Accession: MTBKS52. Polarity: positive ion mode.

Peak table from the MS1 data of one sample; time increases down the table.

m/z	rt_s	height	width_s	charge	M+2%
602.577	902	2.1e1	9	-	-
154.972	902	1.7e1	3	-	-
223.992	903	4.6e1	8	-	-
552.552	903	3.5e1	16	-	-
144.989	903	3.3e1	4	-	-
536.527	903	2.9e1	6	-	-
182.969	903	6.2e1	6	-	-
596.612	903	2.5e1	4	-	-
648.644	903	2.0e1	3	-	-
735.473	904	6.4e1	7	-	-
245.886	904	3.4e1	9	-	-
578.576	904	2.8e1	5	-	-
609.283	904	2.4e1	4	-	-
532.490	904	2.3e1	15	-	-
560.534	904	2.3e1	6	-	-
283.286	904	2.2e1	3	-	-
662.652	904	1.7e1	8	-	-
138.981	904	3.4e1	4	-	-
736.487	904	3.0e1	5	1	-
510.499	904	3.0e1	9	-	-
713.488	904	2.2e1	9	1	-
554.572	904	2.2e1	3	-	-
524.526	905	3.2e1	7	-	-
508.494	905	2.9e1	8	-	-
562.537	905	2.6e1	9	-	-
730.522	905	2.5e1	4	-	-
546.514	905	2.1e1	5	-	-
624.647	905	2.0e1	8	-	-
551.433	905	2.0e1	8	-	-
103.961	905	1.6e1	13	-	-
465.275	905	3.5e1	4	-	-
566.575	905	2.8e1	3	-	-
590.566	905	2.4e1	5	-	-
572.506	905	1.9e1	3	-	-
554.566	906	2.6e1	3	-	-
577.555	906	1.8e1	8	-	-
311.266	906	1.7e1	5	-	-
167.994	906	1.7e1	8	-	-
241.890	906	3.0e1	7	-	-
576.560	906	2.8e1	3	-	-
636.661	906	2.6e1	5	-	-
646.629	906	2.6e1	4	-	-
146.988	906	2.4e1	9	-	-
100.961	906	2.1e1	12	-	-
156.998	906	2.0e1	7	-	-
598.496	906	1.8e1	7	-	-
239.243	906	1.8e1	8	-	-
492.458	906	1.7e1	6	-	-
357.276	906	1.6e1	3	-	-
622.636	907	3.2e1	5	-	-
550.530	907	3.0e1	5	-	-
538.546	907	2.9e1	3	-	-
608.619	907	2.5e1	8	-	-
494.813	907	2.1e1	10	-	-
975.562	907	1.8e1	4	-	-
760.532	907	1.5e1	4	-	-
142.995	907	3.7e1	9	-	-
534.509	907	3.3e1	2	-	-
512.515	907	2.3e1	10	-	-
313.913	907	2.2e1	8	-	-
593.587	907	1.7e1	5	-	-
453.793	908	2.6e1	8	-	-
482.478	908	2.4e1	9	-	-
630.608	908	2.1e1	5	-	-
537.516	908	1.9e1	7	-	-
302.982	908	2.2e1	6	-	-
188.980	908	1.7e1	2	-	-
144.986	909	5.4e1	15	-	-
624.638	909	2.5e1	8	-	-
186.986	909	6.1e1	7	-	-
284.917	909	4.2e1	21	-	-
522.503	909	3.2e1	5	-	-
536.522	909	3.2e1	4	-	-
138.984	909	3.1e1	5	-	-
100.961	909	2.8e1	6	-	-
634.633	910	3.2e1	6	-	-
117.967	910	2.5e1	10	-	-
524.524	910	3.9e1	7	-	-
142.996	910	3.7e1	26	-	-
592.583	910	2.9e1	12	-	-
512.527	910	2.8e1	3	-	-
564.553	910	2.5e1	6	-	-
117.963	910	2.2e1	8	-	-
244.891	910	1.8e1	3	-	-
549.521	910	1.6e1	4	-	-
765.504	911	2.0e1	8	-	-
381.215	911	1.6e1	5	-	-
447.257	911	3.1e1	13	-	-
539.203	911	3.1e1	5	-	-
138.981	911	2.9e1	4	-	-
610.633	911	2.1e1	4	-	-
167.991	911	1.7e1	4	-	-
484.494	911	1.5e1	4	-	-
186.985	912	5.7e1	12	-	-
141.963	912	5.2e1	8	-	-
552.552	912	3.7e1	4	-	-
608.610	912	3.2e1	6	-	-
508.499	912	3.0e1	6	-	-
505.264	912	2.9e1	11	-	-
496.495	912	2.5e1	4	-	-
